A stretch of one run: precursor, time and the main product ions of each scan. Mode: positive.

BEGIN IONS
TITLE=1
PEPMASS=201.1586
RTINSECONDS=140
111.082 53
130.175 37
139.122 101
165.129 71
167.089 30
181.044 70
183.157 98
184.168 46
185.113 132
201.160 999
END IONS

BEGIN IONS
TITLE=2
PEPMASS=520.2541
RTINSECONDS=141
114.059 178
129.047 178
187.099 165
206.127 999
206.137 974
207.139 299
246.170 198
274.108 148
281.116 165
389.085 159
END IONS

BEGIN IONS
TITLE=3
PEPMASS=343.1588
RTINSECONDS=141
105.035 140
153.059 70
163.050 111
163.078 999
164.075 259
202.089 65
221.074 63
261.102 59
266.178 81
268.197 63
END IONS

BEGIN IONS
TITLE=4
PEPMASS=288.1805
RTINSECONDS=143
100.078 413
188.095 999
224.141 556
224.169 640
241.193 449
242.171 574
252.177 658
253.052 383
261.082 467
270.106 443
END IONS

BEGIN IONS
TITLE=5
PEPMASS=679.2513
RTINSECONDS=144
227.064 85
295.086 113
326.139 90
337.106 770
338.093 108
364.220 76
365.024 85
365.082 175
365.132 999
366.147 262
END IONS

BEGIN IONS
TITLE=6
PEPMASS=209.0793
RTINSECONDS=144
105.021 65
105.035 122
149.064 16
175.126 25
190.086 99
209.077 999
END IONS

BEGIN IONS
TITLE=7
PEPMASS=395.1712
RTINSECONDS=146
208.073 23
209.036 56
209.077 453
210.088 64
211.099 38
233.104 35
255.071 25
347.165 21
357.116 24
393.209 999
END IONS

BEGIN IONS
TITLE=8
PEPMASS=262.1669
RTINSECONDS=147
114.078 232
182.157 156
189.088 156
201.138 169
202.125 232
218.113 124
227.121 173
243.130 159
245.084 163
262.164 999
END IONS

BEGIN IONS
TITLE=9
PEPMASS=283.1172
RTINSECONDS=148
160.063 166
167.065 197
217.075 166
219.140 197
241.042 166
264.044 176
266.141 192
281.103 189
281.137 272
283.120 999
END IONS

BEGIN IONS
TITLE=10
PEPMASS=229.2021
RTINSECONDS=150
111.081 185
125.059 196
141.085 216
149.057 238
150.067 278
167.106 216
184.173 999
211.100 369
212.165 312
229.201 659
END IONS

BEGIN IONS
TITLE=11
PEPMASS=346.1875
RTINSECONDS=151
102.053 231
114.050 352
125.060 260
174.078 314
221.119 219
250.143 228
258.110 219
285.181 266
300.162 323
346.185 999
END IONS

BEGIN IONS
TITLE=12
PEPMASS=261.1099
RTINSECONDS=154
107.089 882
109.072 838
117.075 735
184.118 970
216.133 882
224.165 882
227.141 793
242.152 852
243.154 750
245.134 999
END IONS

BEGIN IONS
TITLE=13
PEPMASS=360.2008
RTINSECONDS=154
163.053 360
163.076 999
163.109 229
172.072 299
174.085 275
185.102 184
302.200 347
314.199 349
358.185 299
360.202 925
END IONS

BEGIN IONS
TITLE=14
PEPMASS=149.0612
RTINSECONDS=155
105.004 52
105.026 77
106.042 62
149.061 999
END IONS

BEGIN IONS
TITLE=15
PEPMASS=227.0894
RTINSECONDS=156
105.035 233
137.095 175
153.063 170
165.093 233
181.084 185
208.057 164
208.090 167
209.125 175
209.163 250
227.088 999
END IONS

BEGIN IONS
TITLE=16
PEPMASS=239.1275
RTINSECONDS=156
158.096 326
163.080 999
164.072 526
175.107 252
179.045 315
179.065 252
179.152 279
193.163 242
194.138 315
220.133 520
END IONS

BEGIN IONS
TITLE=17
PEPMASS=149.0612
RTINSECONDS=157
105.071 19
149.064 999
END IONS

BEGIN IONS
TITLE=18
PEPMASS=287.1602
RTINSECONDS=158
157.012 103
157.111 108
167.070 119
174.043 106
174.081 159
182.098 120
194.085 113
209.131 110
230.169 101
287.162 999
END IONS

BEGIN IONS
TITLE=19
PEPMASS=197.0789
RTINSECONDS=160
117.068 22
123.040 42
141.993 19
178.039 29
197.078 999
END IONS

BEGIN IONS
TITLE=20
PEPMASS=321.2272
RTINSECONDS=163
97.103 147
98.106 42
107.087 124
108.092 28
125.063 20
125.096 365
143.109 999
144.111 60
161.118 402
162.116 39
END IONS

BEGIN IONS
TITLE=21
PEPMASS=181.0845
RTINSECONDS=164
91.054 54
97.071 36
105.030 37
119.087 53
121.111 29
141.963 28
159.915 42
164.061 69
181.083 999
END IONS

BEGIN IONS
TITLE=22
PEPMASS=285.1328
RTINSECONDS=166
84.089 121
105.031 91
131.121 102
149.130 99
195.064 96
233.069 118
265.155 120
267.242 112
283.150 185
285.129 999
END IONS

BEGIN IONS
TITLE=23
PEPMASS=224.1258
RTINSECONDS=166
91.061 848
99.038 923
113.058 937
153.072 721
163.117 810
165.090 734
167.110 746
179.107 999
189.119 923
209.131 784
END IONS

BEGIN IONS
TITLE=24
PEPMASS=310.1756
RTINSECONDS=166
162.020 330
181.082 929
190.943 305
204.078 280
265.189 330
293.132 595
294.100 280
294.211 305
308.150 425
310.174 999
END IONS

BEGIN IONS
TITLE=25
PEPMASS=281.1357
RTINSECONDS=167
139.041 90
164.063 72
165.094 110
167.138 80
215.060 101
225.107 121
239.083 95
245.129 155
246.115 81
281.134 999
END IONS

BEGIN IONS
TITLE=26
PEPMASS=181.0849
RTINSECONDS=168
125.062 85
157.020 90
159.971 78
163.093 54
165.097 59
181.084 999
END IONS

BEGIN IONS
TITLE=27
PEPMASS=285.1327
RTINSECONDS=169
86.089 103
105.023 98
139.051 190
200.104 97
233.069 107
265.254 109
266.259 88
268.187 126
283.148 146
285.134 999
END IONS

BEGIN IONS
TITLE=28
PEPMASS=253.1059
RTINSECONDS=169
138.030 401
149.044 571
161.061 508
172.133 419
192.068 455
193.047 999
210.110 660
219.136 392
237.104 535
237.158 463
END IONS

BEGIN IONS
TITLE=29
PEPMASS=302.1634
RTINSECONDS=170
102.062 329
130.058 461
142.125 350
148.063 999
173.115 636
251.074 325
265.149 521
269.145 359
284.147 666
302.162 863
END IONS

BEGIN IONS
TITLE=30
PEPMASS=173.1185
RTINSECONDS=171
93.068 158
95.089 204
109.107 388
155.100 70
155.107 139
156.112 46
157.102 161
173.121 999
END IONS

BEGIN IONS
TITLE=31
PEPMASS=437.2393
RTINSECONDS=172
155.104 339
173.119 735
201.114 819
218.137 248
219.124 999
220.130 186
241.092 139
241.111 181
417.142 156
418.159 153
END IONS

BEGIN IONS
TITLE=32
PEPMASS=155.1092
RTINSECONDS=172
93.073 54
95.090 174
109.101 999
110.111 192
155.108 197
END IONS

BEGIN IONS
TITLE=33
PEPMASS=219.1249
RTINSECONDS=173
109.100 263
137.068 91
155.108 111
156.103 105
169.038 81
172.093 84
173.117 999
174.121 206
200.132 132
201.118 223
END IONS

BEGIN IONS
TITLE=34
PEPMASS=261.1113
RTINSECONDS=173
141.096 113
171.102 91
178.051 73
185.104 72
197.122 87
209.141 80
221.075 85
227.124 247
245.137 421
261.110 999
END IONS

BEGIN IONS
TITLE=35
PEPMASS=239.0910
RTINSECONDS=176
95.089 150
105.030 153
110.114 169
147.123 130
163.076 999
164.076 419
181.118 180
221.081 255
221.116 289
223.095 142
END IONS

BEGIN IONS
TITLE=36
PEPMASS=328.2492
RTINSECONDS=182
202.131 112
221.075 102
233.069 130
252.194 146
268.189 105
269.071 99
270.203 342
292.211 102
310.223 133
328.248 999
END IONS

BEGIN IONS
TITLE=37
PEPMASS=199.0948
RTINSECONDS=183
130.127 175
134.110 218
135.121 167
152.091 202
170.125 180
178.067 256
180.106 199
182.092 183
182.133 183
199.093 999
END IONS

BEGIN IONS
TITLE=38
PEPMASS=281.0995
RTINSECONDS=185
99.045 223
173.123 208
199.165 187
205.124 195
219.143 192
263.124 197
263.168 284
265.141 255
279.114 347
281.101 999
END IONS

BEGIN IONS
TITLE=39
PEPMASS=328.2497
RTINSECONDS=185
112.119 58
156.145 54
252.187 142
253.194 62
270.211 249
309.135 72
310.249 76
311.168 64
326.214 93
328.251 999
END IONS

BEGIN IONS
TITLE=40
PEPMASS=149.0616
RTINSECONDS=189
103.055 81
105.034 161
106.038 68
116.967 68
149.060 999
END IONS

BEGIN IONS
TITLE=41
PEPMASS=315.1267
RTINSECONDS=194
105.031 134
107.051 340
133.067 281
149.062 999
150.065 106
165.092 83
177.092 83
191.102 88
254.211 185
297.142 86
END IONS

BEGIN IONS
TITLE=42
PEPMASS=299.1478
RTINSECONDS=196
99.045 106
109.075 120
174.084 149
184.060 106
267.178 115
273.074 160
280.159 190
281.169 119
282.165 153
299.149 999
END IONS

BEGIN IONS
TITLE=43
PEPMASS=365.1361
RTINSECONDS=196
139.070 90
148.993 84
169.058 87
211.098 111
291.198 98
309.201 92
346.203 92
363.144 87
363.241 89
365.133 999
END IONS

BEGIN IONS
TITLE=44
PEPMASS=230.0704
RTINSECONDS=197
105.035 999
106.039 345
149.054 279
150.065 654
160.992 374
197.009 350
212.102 295
213.103 275
215.022 587
230.067 500
END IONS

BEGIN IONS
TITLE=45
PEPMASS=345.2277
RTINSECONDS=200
109.103 164
155.109 232
163.073 47
164.084 30
172.130 19
173.118 999
174.120 88
183.090 21
326.237 19
328.236 33
END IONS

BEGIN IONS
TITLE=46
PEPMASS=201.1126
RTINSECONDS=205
95.075 402
99.041 355
109.096 491
137.088 473
140.093 396
155.050 426
182.190 580
183.095 674
184.131 662
201.115 999
END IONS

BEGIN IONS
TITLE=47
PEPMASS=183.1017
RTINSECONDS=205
106.036 680
113.958 555
123.087 763
124.051 611
155.119 625
164.082 819
165.060 708
165.119 874
165.130 902
166.134 999
END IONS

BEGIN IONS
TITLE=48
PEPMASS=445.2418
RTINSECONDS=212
161.099 243
203.124 821
204.132 296
225.114 517
233.081 488
243.123 999
244.129 789
428.231 181
428.284 198
443.293 233
END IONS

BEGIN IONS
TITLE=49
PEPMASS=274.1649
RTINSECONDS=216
107.078 75
109.069 68
132.086 72
170.116 69
174.099 71
216.204 89
239.130 75
255.139 162
255.186 69
274.161 999
END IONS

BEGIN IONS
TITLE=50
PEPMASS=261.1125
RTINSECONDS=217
98.091 528
138.097 553
158.118 626
168.101 609
191.100 496
200.184 617
208.111 520
209.114 512
213.191 544
215.114 999
END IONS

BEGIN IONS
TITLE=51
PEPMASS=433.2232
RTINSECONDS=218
95.085 474
184.129 521
227.131 430
228.136 423
233.084 932
307.165 829
318.149 999
385.187 450
414.231 470
431.284 446
END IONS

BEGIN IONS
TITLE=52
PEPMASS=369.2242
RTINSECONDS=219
211.125 118
272.193 69
349.206 140
350.188 72
351.188 80
351.264 89
367.164 369
367.205 883
367.264 185
369.226 999
END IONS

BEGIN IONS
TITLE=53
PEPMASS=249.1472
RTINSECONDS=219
85.033 872
127.083 961
134.052 518
134.105 531
141.125 544
173.093 999
174.121 759
175.109 607
176.134 658
202.105 632
END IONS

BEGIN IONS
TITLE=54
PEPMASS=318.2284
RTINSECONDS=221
97.098 284
149.064 598
150.065 645
168.099 578
186.115 999
285.170 334
300.172 328
316.216 805
316.284 428
318.228 321
END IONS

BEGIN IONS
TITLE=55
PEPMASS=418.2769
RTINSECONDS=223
132.068 322
133.068 36
221.115 822
222.120 60
232.152 160
233.080 32
304.174 83
400.267 37
416.271 79
418.279 999
END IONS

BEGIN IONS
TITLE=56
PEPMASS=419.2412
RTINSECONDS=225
132.066 809
221.114 999
232.145 316
247.086 289
249.108 399
304.177 343
353.138 241
367.221 241
417.264 255
419.237 617
END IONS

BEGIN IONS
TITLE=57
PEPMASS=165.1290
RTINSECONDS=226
97.074 120
97.991 125
105.035 331
107.095 185
112.088 139
131.086 129
147.084 34
147.109 266
148.091 160
165.127 999
END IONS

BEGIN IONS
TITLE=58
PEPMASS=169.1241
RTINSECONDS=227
93.074 296
109.061 186
109.073 253
109.101 856
123.123 406
133.100 954
151.096 335
151.115 999
152.070 526
169.123 961
END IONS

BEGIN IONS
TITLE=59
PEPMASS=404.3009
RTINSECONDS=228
167.108 70
184.133 104
213.149 116
214.147 89
229.140 65
231.161 108
270.172 67
402.210 67
402.285 128
404.302 999
END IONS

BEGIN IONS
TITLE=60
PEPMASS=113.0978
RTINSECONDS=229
95.064 70
95.088 999
96.091 71
113.097 722
END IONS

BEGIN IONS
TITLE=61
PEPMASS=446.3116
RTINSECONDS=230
160.097 392
211.135 92
233.081 136
260.186 109
332.200 238
409.236 101
413.210 94
444.251 154
444.305 214
446.306 999
END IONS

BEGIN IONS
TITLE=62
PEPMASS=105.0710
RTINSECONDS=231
103.058 120
105.073 999
END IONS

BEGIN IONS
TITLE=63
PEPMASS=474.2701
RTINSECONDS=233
93.073 80
286.206 169
291.108 87
302.153 112
302.175 83
316.180 156
454.275 199
456.303 104
472.290 586
474.270 999
END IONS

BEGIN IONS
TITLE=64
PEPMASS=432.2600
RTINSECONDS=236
170.114 126
244.158 178
261.111 126
344.238 132
351.210 134
351.251 116
414.264 155
415.210 126
430.310 244
432.260 999
END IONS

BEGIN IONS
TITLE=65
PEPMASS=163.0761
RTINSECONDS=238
105.034 409
126.089 25
163.078 999
END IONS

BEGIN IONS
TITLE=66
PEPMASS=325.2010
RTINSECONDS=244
111.079 370
175.111 568
189.113 762
223.133 571
271.177 780
289.184 999
290.191 460
291.202 464
306.206 377
307.176 643
END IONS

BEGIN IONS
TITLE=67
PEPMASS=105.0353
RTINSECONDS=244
105.001 91
105.033 999
105.056 86
105.072 293
END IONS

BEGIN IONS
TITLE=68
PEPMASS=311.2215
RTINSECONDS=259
99.079 133
139.116 152
185.117 199
195.140 166
275.202 542
277.215 222
291.193 172
293.212 999
294.217 207
311.226 587
END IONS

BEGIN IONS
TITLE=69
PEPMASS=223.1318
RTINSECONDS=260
111.080 159
122.095 163
155.007 129
159.114 229
163.106 136
171.125 125
187.116 206
195.133 161
207.150 288
223.130 999
END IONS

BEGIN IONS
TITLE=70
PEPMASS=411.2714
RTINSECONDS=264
102.057 77
107.083 80
211.145 77
226.152 71
226.181 195
293.206 128
409.220 288
409.256 162
409.291 94
411.270 999
END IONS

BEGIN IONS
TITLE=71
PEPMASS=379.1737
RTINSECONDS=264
95.092 149
185.116 128
189.115 421
265.108 130
335.179 556
363.227 209
377.196 261
377.232 218
377.276 158
379.176 999
END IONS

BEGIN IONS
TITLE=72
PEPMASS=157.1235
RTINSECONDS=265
93.064 40
96.084 35
97.068 99
101.046 78
110.102 65
121.096 154
139.092 128
139.120 254
140.091 84
157.125 999
END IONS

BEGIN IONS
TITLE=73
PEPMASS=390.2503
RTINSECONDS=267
100.040 244
102.058 126
112.042 99
118.052 770
130.044 75
254.136 86
346.245 68
388.158 93
388.289 106
390.253 999
END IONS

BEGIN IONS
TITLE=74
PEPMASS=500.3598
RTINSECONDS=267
172.129 134
211.131 145
261.103 292
293.206 123
370.257 145
482.321 136
482.351 110
498.301 110
498.325 136
500.356 999
END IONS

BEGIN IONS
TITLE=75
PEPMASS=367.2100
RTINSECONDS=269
95.088 57
182.120 73
221.117 199
279.128 166
350.207 61
351.260 70
365.136 533
365.194 438
365.274 69
367.209 999
END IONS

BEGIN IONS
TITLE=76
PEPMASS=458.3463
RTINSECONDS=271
130.127 58
172.138 105
268.225 64
342.268 71
439.229 68
440.338 182
441.349 55
456.303 101
456.329 106
458.342 999
END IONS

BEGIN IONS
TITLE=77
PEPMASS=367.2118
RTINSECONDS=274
195.104 110
221.112 167
275.205 170
279.122 217
350.245 130
352.250 148
365.083 118
365.138 999
365.195 237
365.284 113
END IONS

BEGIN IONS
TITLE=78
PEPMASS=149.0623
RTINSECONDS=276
105.034 217
106.939 43
149.061 999
END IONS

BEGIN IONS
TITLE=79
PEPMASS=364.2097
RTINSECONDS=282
123.006 57
176.110 107
195.101 109
211.095 113
220.093 56
248.133 73
279.126 64
280.234 90
305.168 86
364.212 999
END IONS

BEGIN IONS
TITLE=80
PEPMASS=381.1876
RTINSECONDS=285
148.055 433
181.089 258
192.136 286
195.105 273
208.134 254
235.127 305
335.222 361
363.215 361
379.168 999
379.236 429
END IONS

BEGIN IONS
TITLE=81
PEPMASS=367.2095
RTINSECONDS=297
195.099 130
229.145 150
269.164 208
277.216 128
350.227 172
365.137 999
365.202 217
365.217 275
365.308 174
367.209 382
END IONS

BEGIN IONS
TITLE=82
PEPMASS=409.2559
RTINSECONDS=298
93.066 94
148.060 87
163.114 87
265.154 94
293.217 145
390.233 114
393.250 94
407.187 187
407.243 335
409.254 999
END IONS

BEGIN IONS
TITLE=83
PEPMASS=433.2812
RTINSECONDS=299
137.024 93
137.045 326
210.128 93
211.126 107
229.141 132
259.152 104
415.260 175
416.256 94
431.327 100
433.282 999
END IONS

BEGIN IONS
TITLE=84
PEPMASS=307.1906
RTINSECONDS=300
111.048 235
115.082 127
123.070 162
177.142 152
261.167 296
271.194 139
273.185 235
289.183 999
291.199 440
305.177 174
END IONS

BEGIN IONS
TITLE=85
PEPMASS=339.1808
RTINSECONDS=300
93.054 80
99.078 73
107.090 73
189.109 68
321.172 73
321.251 75
337.106 999
337.161 98
337.233 369
339.179 368
END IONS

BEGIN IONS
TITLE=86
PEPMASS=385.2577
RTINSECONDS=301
193.123 97
273.185 104
291.192 155
365.231 314
366.238 87
367.245 999
368.251 243
369.243 81
383.219 82
383.239 106
END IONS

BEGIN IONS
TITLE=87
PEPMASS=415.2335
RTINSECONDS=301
95.083 532
101.023 575
173.122 521
189.101 776
191.103 550
209.118 485
225.116 593
229.135 999
243.125 618
413.312 604
END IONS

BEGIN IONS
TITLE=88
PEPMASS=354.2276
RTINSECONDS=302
163.077 137
255.209 154
256.205 124
279.157 158
318.210 201
319.226 134
336.212 209
352.190 134
352.223 350
354.223 999
END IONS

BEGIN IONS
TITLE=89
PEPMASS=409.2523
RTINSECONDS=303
151.085 63
161.138 64
277.212 63
293.206 63
295.238 55
389.323 54
394.229 59
407.243 449
407.291 87
409.252 999
END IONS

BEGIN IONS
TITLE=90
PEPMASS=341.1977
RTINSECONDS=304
95.086 240
105.031 346
109.101 249
163.075 999
189.112 325
305.210 351
306.219 294
321.202 254
323.217 592
341.200 532
END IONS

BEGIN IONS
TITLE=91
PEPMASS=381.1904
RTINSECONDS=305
242.131 58
247.133 81
318.216 77
361.287 52
365.226 59
370.671 52
379.167 65
379.212 323
379.311 109
381.187 999
END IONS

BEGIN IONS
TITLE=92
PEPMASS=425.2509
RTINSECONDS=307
189.113 238
207.136 628
208.141 327
267.159 563
299.146 369
313.161 358
408.238 249
423.216 382
423.229 390
425.252 999
END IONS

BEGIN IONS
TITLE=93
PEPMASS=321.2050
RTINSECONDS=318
121.093 42
123.127 39
187.151 46
235.186 40
259.172 49
301.215 45
303.127 36
303.169 35
305.249 41
321.204 999
END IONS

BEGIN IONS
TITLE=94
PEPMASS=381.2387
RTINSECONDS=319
98.969 222
98.986 812
247.243 86
265.255 999
266.258 249
283.267 135
316.230 102
335.238 77
365.196 72
379.240 86
END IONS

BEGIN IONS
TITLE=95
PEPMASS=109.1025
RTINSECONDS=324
109.069 232
109.103 999
109.171 43
109.417 61
END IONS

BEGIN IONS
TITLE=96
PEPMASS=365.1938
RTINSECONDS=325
107.088 136
109.104 221
157.105 262
237.112 252
293.211 133
345.250 176
349.239 265
363.224 139
363.287 141
365.192 999
END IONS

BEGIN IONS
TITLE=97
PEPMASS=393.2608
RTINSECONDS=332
87.063 44
177.133 49
277.215 94
295.233 34
376.253 43
377.257 37
391.178 35
391.230 64
391.338 39
393.260 999
END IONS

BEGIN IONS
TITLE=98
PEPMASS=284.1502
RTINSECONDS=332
84.048 137
102.056 240
127.115 135
168.099 234
256.162 217
264.188 194
265.199 409
267.195 128
282.207 999
284.147 245
END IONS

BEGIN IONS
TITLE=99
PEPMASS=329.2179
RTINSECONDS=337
95.090 113
99.079 165
109.106 128
121.028 91
125.095 103
149.063 999
165.056 826
205.095 115
311.231 154
313.219 162
END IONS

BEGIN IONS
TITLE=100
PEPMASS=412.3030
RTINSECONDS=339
130.052 228
148.063 729
159.103 118
293.212 245
298.151 165
392.287 176
393.301 127
410.244 157
410.295 351
412.301 999
END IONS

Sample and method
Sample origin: Homo sapiens
Mass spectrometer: maXis
Material: skin swab
Treatment: decomposition of donor body outdoors
Clinical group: deceased
Extract: 80% methanol
Method: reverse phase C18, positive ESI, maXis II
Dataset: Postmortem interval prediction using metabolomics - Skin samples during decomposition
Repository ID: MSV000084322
